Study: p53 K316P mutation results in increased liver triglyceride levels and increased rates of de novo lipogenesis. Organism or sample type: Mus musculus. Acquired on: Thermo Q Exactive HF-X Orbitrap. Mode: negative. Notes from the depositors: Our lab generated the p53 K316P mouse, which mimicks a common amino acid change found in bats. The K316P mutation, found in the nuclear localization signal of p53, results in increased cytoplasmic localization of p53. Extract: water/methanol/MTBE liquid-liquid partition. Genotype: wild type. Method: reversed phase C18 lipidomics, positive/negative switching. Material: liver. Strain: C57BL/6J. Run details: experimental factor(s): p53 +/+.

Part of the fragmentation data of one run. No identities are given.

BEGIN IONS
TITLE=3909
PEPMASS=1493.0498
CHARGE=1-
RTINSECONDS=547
140.0106 7
217.9665 16
253.2179 70
254.2215 17
259.2420 6
303.2335 100
304.2375 26
409.7799 5
430.1407 5
652.1207 6
737.4900 13
1112.0668 6
1209.4565 7
END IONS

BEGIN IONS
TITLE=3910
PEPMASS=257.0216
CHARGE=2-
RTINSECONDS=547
61.0022 14
65.9473 7
74.4751 7
118.6862 6
158.4881 7
209.0025 8
213.0140 92
216.9882 31
236.9963 17
247.7675 6
257.0245 100
END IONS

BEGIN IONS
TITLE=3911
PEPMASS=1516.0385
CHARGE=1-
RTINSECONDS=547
138.6577 6
140.0108 13
196.0381 5
253.2175 75
255.2325 15
259.2436 7
281.2274 8
302.2422 12
303.1960 7
303.2334 100
318.7754 5
420.0323 6
471.9408 7
624.5684 6
712.8266 9
736.4897 15
END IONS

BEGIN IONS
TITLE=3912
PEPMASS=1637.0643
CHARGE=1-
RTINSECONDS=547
152.9951 17
241.0117 48
255.2332 96
303.2333 45
325.3909 13
391.2253 20
553.2631 15
624.3115 15
712.8396 17
760.5203 15
857.5269 100
END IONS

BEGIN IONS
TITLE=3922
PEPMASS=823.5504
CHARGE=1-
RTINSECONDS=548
60.9972 18
80.0406 6
136.1155 7
152.9961 7
255.2329 12
281.2480 100
296.2523 7
331.2641 52
391.3506 7
466.1588 7
518.0518 7
END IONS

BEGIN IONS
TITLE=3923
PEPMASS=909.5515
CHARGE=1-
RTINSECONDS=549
78.9578 66
80.9143 31
96.9681 35
152.9960 45
227.8451 31
241.0110 100
281.2474 68
302.2434 59
303.2321 62
307.2634 63
329.2481 37
692.2716 32
712.3339 72
909.5463 53
END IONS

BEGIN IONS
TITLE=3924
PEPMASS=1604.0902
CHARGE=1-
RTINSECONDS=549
113.3603 15
132.4960 15
177.2276 17
199.2063 18
255.2333 98
257.2292 27
301.2169 100
329.5802 17
441.1343 16
712.3759 24
712.4999 20
764.5215 52
965.4551 19
END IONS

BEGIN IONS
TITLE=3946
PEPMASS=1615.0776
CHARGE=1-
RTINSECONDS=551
152.9950 33
223.0008 16
241.0115 59
255.2330 100
279.2332 95
280.2365 7
281.2476 12
297.0360 7
391.2251 17
553.2791 14
684.9190 6
785.3978 5
833.5196 98
915.5328 7
1005.0568 6
1053.3729 6
END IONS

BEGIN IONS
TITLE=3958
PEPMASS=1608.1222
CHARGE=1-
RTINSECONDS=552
168.0423 2
224.0687 2
279.2331 100
504.3083 3
766.5402 10
END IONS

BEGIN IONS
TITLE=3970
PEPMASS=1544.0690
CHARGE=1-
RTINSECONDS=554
140.0110 8
196.0367 5
199.1974 2
234.6139 3
255.2312 4
259.2426 7
261.4168 3
279.2329 99
303.2328 100
303.2726 5
395.6802 2
476.2775 11
682.3558 3
762.5042 11
END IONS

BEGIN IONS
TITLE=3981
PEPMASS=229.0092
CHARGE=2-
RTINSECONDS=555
229.0091 100
230.0122 3
END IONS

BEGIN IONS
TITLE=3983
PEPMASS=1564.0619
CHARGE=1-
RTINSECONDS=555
142.5069 3
152.9949 35
171.3954 3
255.2328 100
264.2095 3
303.2328 12
391.2256 25
409.2355 8
439.2273 6
695.4659 18
725.2244 4
1059.6311 3
END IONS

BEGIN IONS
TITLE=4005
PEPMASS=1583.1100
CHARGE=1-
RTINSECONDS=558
164.2715 7
253.2186 10
255.2336 24
257.6537 7
277.2184 37
278.2229 6
279.2334 100
280.2373 24
281.2497 9
416.5160 7
446.7882 6
460.5116 7
703.4153 8
740.5248 11
741.5260 8
767.5420 10
1019.9110 8
END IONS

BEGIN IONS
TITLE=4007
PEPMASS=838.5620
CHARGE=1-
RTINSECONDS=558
60.9991 19
63.0916 9
78.9575 11
154.0822 11
213.8625 10
267.2330 58
303.2327 100
534.6461 10
538.0414 10
567.6710 9
650.7405 10
END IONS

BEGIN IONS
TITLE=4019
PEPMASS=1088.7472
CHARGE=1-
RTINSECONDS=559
95.0300 34
101.0714 42
140.9471 31
143.1180 54
155.0818 89
177.1675 41
197.1289 100
256.2022 35
427.0320 38
517.2338 38
756.8095 44
1088.7400 56
END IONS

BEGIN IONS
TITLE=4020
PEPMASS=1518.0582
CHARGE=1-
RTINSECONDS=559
140.0108 8
198.1550 8
199.1216 7
218.8150 8
253.2174 13
255.2330 46
257.2271 9
259.2430 11
279.2333 86
301.2168 46
303.2336 100
316.4629 8
710.4740 12
816.3187 8
END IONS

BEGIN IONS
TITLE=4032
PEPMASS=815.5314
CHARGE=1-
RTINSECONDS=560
60.9954 17
75.0076 28
85.0283 9
113.0235 11
144.9003 10
195.9899 9
255.2336 100
298.3144 11
302.2373 17
END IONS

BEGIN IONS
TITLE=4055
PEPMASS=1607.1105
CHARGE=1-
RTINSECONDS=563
123.1418 4
168.0424 7
202.9347 3
213.9554 4
224.0695 5
232.5869 4
255.2328 100
256.2364 16
276.2201 4
277.2175 89
278.2210 17
279.2317 5
283.2432 15
284.2459 4
327.2330 34
328.2360 10
480.3107 11
740.5217 17
741.5220 9
790.5348 17
791.5413 8
819.4816 4
END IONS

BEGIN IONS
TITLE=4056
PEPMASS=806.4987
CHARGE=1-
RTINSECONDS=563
60.9946 22
78.9578 30
79.0610 8
95.9516 8
152.9948 56
170.9903 10
255.2334 100
278.9130 9
279.2319 17
302.1895 17
391.2259 20
409.2372 15
504.7933 9
542.1022 10
END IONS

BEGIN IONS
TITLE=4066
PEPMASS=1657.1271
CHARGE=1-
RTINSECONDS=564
168.0427 9
224.0674 7
229.1961 4
232.8164 4
255.2329 100
256.2372 15
283.2436 26
284.2467 9
327.2329 69
328.2375 20
354.1134 3
480.3082 13
789.3616 4
790.5377 28
791.5442 20
END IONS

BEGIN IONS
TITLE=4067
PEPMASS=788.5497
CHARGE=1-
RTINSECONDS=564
61.0043 11
241.2172 37
279.2328 100
279.2666 7
303.2326 16
305.2487 14
565.0005 6
699.4905 5
711.6791 7
END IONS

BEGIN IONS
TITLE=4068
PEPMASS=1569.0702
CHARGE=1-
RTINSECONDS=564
140.0113 10
178.0838 6
181.1544 6
196.0379 15
255.2336 8
257.2279 19
279.2339 53
280.2364 11
281.2487 93
282.2529 22
301.2174 100
302.2350 10
303.2334 87
304.2363 20
381.0827 7
441.3443 6
469.8321 6
711.8117 7
762.5049 22
763.5088 15
782.6878 7
1050.6377 7
END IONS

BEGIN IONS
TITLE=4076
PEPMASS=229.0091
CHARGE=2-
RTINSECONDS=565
229.0091 100
230.0120 2
END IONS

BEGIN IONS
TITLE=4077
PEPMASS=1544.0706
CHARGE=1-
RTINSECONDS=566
140.0110 2
255.2332 2
279.2329 100
738.5096 6
END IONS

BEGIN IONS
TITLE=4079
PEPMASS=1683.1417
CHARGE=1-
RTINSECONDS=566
126.9512 4
168.0427 11
224.0692 13
229.1951 6
255.2332 71
256.2370 11
281.2485 71
282.2515 15
283.2432 41
284.2473 10
302.1843 11
327.2328 100
328.2350 22
329.2488 5
410.8871 4
480.3109 8
506.3261 6
790.5369 16
791.5433 12
816.5561 17
817.5557 16
833.0322 4
END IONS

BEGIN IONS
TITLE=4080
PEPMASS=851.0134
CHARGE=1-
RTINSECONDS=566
60.9950 26
78.9575 13
168.0420 15
224.0700 10
255.2332 100
283.2427 24
327.2332 53
328.2411 9
468.3551 10
703.4199 13
END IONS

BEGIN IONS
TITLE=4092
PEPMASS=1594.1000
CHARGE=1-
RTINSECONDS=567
111.2336 4
168.0423 5
215.0391 4
233.1706 4
234.0104 4
241.2172 35
255.2334 41
268.3727 4
279.2331 100
283.2439 11
302.1870 12
302.6850 3
303.2328 29
305.2484 18
327.2317 28
338.9513 4
466.3000 5
480.3099 6
728.5267 19
790.5434 21
820.6915 4
1532.3610 5
END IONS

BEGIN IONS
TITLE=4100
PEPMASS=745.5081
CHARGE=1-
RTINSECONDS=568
78.9577 12
88.9848 4
96.0182 5
149.9311 4
152.9943 12
218.8553 14
255.2331 44
279.2329 100
281.2492 7
283.2427 6
294.2792 5
327.2329 11
403.8864 5
745.4988 7
END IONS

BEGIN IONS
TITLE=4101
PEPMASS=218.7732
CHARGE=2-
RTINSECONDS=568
61.0057 49
119.3931 25
136.7648 29
170.9867 40
178.9915 64
198.9823 100
198.9998 90
END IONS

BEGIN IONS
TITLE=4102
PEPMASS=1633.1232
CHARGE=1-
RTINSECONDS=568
112.9298 9
115.7465 8
168.0422 16
255.2333 100
256.2365 18
277.2177 89
278.2213 18
279.2336 77
280.2354 12
281.2487 53
282.2543 16
283.2428 22
303.2344 16
327.2340 71
328.2364 15
564.2504 10
580.3115 8
766.5374 26
767.5452 13
790.5384 23
791.5416 16
1233.3522 9
END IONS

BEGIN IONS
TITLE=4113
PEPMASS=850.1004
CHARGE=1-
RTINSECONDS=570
60.9975 37
62.0659 16
123.0095 18
255.2341 100
283.2441 34
302.2360 34
327.2350 61
END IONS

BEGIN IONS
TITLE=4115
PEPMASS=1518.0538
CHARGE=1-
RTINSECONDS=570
113.9666 3
117.2910 4
123.9699 3
196.0373 3
200.7100 3
253.2178 5
255.2336 45
277.2176 100
279.2329 11
280.0012 4
337.4014 3
339.6055 3
452.2802 5
712.4901 12
770.9124 3
1251.4011 4
END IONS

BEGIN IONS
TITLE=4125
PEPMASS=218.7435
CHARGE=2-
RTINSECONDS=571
52.7697 25
60.9976 65
92.3329 30
170.9866 34
178.9928 40
190.9926 37
198.1656 28
198.9820 100
198.9991 66
226.5615 30
230.5341 29
END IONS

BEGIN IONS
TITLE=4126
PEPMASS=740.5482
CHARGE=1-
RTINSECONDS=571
60.9986 10
78.9577 10
105.0819 4
152.9949 12
241.2171 44
255.2333 4
277.2169 15
279.2327 30
280.2367 38
281.2405 14
288.2928 100
431.4958 4
606.7716 4
613.3026 4
740.5439 7
END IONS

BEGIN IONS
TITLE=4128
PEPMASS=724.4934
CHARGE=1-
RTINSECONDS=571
59.0127 5
60.9944 8
69.0202 5
78.9578 11
112.9223 4
128.9085 4
140.0105 8
196.0371 9
241.2169 80
259.2426 8
303.2325 100
438.2539 5
END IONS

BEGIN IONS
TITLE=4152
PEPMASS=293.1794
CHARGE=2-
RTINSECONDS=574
96.9590 56
293.1793 100
END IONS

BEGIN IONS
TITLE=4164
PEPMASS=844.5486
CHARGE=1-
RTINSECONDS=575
60.9963 17
78.9580 28
96.9688 7
152.9953 34
196.2086 10
221.2265 9
283.2663 100
327.2342 37
344.9798 8
419.2571 17
426.8635 7
520.0901 9
777.3710 9
825.6707 8
END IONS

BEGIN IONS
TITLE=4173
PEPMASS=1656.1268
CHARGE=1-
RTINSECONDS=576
128.0516 4
159.6727 4
168.0441 6
173.3078 4
210.4079 5
224.0697 6
229.1953 7
237.7932 5
255.2332 100
272.4378 5
283.2431 31
303.2334 5
327.2338 75
480.3119 14
711.8712 9
790.5416 39
1372.5288 5
END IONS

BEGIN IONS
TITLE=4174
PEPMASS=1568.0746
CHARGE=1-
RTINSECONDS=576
140.0113 7
196.0379 7
218.5831 5
229.1965 4
254.8835 2
255.2332 100
279.2321 2
283.2430 31
303.2327 2
327.2332 64
404.4360 2
434.2728 2
452.2764 10
762.5089 18
876.4919 3
885.6435 3
END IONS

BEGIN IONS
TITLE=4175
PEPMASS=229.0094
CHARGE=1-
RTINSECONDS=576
229.0092 100
END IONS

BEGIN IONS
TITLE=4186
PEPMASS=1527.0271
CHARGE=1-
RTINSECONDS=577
140.0109 10
196.0373 10
229.1957 5
255.2330 100
256.2364 21
283.2430 31
284.2458 8
288.2937 2
327.2330 58
328.2360 17
452.2786 11
453.2850 4
762.5082 11
763.5132 10
END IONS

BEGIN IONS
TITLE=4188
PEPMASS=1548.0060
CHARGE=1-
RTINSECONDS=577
140.0107 11
152.9949 3
157.0787 2
171.5141 2
196.0384 6
227.7600 3
229.1936 4
255.2329 100
256.2355 4
279.2302 3
282.8187 3
283.2428 30
288.2924 7
302.2370 10
327.2328 65
328.2355 3
393.8712 3
397.3856 4
452.2763 15
710.9377 5
762.5028 13
1460.6299 3
END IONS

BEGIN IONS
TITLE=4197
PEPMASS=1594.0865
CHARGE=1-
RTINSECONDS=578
140.0101 8
196.0379 9
236.8090 3
255.2330 100
255.2621 8
264.3352 4
269.4995 4
281.2497 18
283.2423 37
313.2620 4
327.2334 90
343.7173 5
452.2783 12
700.2031 4
711.5723 7
762.5058 21
778.1913 4
846.9581 4
1155.5587 5
END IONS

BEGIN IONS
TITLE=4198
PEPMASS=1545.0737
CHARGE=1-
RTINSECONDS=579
140.0108 11
162.6901 2
196.0372 7
229.1965 6
249.1888 2
255.2330 100
256.2355 19
283.2429 26
284.2465 8
302.2333 3
327.2330 57
327.2770 3
328.2361 20
452.2776 11
453.2831 3
457.3578 3
703.4735 2
744.1053 2
762.5027 10
763.3554 3
763.5037 10
END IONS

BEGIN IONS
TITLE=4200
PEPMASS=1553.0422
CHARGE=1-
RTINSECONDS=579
140.0108 15
196.0375 16
229.1963 12
232.0775 5
255.2328 81
256.2367 20
267.7359 5
281.2488 91
282.2516 18
283.2423 51
284.2465 12
327.2329 100
328.2366 29
452.2800 10
711.6722 6
762.5028 7
763.5009 6
788.5297 10
956.7814 5
END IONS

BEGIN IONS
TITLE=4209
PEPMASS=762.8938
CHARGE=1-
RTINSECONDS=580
60.9956 16
60.9986 17
140.0109 20
255.2321 100
283.2433 20
302.1917 19
327.2329 29
562.3240 14
END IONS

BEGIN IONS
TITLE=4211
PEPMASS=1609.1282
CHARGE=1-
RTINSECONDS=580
168.0425 6
216.8055 2
216.8253 8
224.0684 5
255.2333 68
256.2372 12
259.2434 7
303.2334 100
304.2371 20
480.3115 7
766.3945 2
766.5408 19
767.5424 15
END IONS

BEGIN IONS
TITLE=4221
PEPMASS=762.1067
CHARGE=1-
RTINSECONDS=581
58.9428 7
60.9945 8
78.9584 8
140.0107 9
142.0499 7
196.0368 8
217.0781 5
219.8915 7
255.2329 100
283.2431 19
327.2330 35
352.3892 7
467.0001 7
614.7546 7
END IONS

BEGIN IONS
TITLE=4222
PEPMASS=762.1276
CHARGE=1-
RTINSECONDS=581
61.0063 22
78.9579 15
140.0116 17
184.8656 8
196.0376 14
248.2877 10
255.2333 100
283.2431 25
327.2329 32
363.8368 10
712.2048 15
END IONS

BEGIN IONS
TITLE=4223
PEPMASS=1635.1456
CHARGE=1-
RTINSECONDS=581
168.0428 7
218.8522 5
224.0703 5
255.2034 3
255.2332 61
255.2626 5
256.2380 9
259.2438 8
281.2490 30
282.2525 6
303.2334 100
304.2368 25
329.2482 16
330.2524 4
480.3072 5
506.3255 3
634.2158 3
758.2379 3
766.5435 12
767.5430 11
792.5555 13
793.5605 9
END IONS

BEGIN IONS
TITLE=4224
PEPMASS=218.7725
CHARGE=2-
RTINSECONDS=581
50.3050 50
59.3486 48
60.6503 52
63.7369 46
102.4512 47
125.9296 44
130.6411 47
147.5705 42
178.9930 60
198.9815 100
199.0003 53
END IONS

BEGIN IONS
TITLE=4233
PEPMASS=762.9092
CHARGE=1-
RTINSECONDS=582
59.0128 16
61.0005 16
76.9406 9
140.0111 16
255.2333 100
283.2433 26
302.1890 10
327.2334 39
703.3143 9
END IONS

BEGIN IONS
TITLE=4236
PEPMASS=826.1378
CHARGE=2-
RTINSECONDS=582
168.0426 5
224.0687 4
255.2327 58
259.2439 8
300.6316 2
303.2329 100
480.3101 5
675.8339 2
766.5404 24
1228.8365 3
1263.8429 2
END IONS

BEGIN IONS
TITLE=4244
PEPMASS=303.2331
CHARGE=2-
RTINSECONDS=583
51.9935 1
58.0272 1
59.0127 9
61.0024 1
79.7997 1
83.0489 1
132.7958 1
156.7455 1
169.0236 1
173.6677 1
177.0901 1
205.1231 1
205.1956 3
216.9879 2
219.4530 1
257.0221 5
259.2435 10
262.9948 1
266.6534 1
282.9794 1
285.2240 1
303.2330 100
END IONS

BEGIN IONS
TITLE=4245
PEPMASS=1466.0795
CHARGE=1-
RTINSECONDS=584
140.0110 10
161.1488 3
173.0280 3
196.0379 8
229.1951 2
255.2329 100
256.2361 17
283.2430 34
284.2468 9
302.1897 8
327.2331 69
328.2372 23
452.2774 11
453.2815 3
710.8457 5
762.5052 13
763.5093 11
END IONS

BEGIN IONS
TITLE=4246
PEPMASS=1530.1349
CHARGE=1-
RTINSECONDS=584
168.0423 92
169.0465 4
196.2101 2
255.2325 24
256.2357 12
257.2391 3
283.2423 4
303.2328 23
304.2359 6
316.8732 2
327.2344 5
328.2365 5
687.5449 100
688.5487 72
766.5367 5
767.5322 2
END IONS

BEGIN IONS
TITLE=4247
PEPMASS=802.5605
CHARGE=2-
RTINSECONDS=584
60.9978 12
61.0008 8
62.2943 6
78.9578 10
97.9275 6
148.8534 7
239.1309 6
253.2167 40
255.2326 14
279.2326 28
281.2484 100
399.0404 7
END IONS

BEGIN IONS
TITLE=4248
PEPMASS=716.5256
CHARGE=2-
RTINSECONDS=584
60.9957 3
78.9579 5
168.0423 4
227.2020 4
253.2172 100
255.2329 48
281.2487 7
END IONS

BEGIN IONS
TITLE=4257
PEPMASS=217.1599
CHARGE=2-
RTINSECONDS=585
54.8871 52
60.4951 51
60.9990 100
68.6715 57
143.4962 61
215.3053 62
END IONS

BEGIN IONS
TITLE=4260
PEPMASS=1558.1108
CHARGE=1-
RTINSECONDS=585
115.5719 3
125.5277 3
168.0428 17
224.0687 6
253.2176 98
255.2333 100
259.2437 5
281.2488 7
303.2333 77
327.2329 3
480.3097 10
687.5385 7
688.5462 11
689.5540 9
716.5252 17
766.5479 21
841.9838 3
936.5453 4
END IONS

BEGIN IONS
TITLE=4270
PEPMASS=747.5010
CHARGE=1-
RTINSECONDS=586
61.0066 8
78.9578 100
152.9948 24
168.0422 91
283.2642 60
302.1904 23
687.5463 50
712.5192 10
712.6432 6
END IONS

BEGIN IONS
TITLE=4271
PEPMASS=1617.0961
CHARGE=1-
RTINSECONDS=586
152.9950 42
283.2646 100
284.2683 21
327.2314 7
419.2570 25
420.2612 7
437.2673 9
463.2260 2
747.4965 13
748.4978 9
END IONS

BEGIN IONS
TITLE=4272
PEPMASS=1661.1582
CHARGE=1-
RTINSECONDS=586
134.3342 2
141.4895 2
165.1122 2
168.0423 7
193.6001 2
224.0692 5
238.6588 2
255.2327 13
259.2432 7
281.2487 65
282.2509 12
302.1907 9
303.2331 100
304.2371 21
329.2488 14
330.2527 4
506.3259 6
692.6292 2
713.3819 4
792.5539 16
793.5595 11
993.3342 2
END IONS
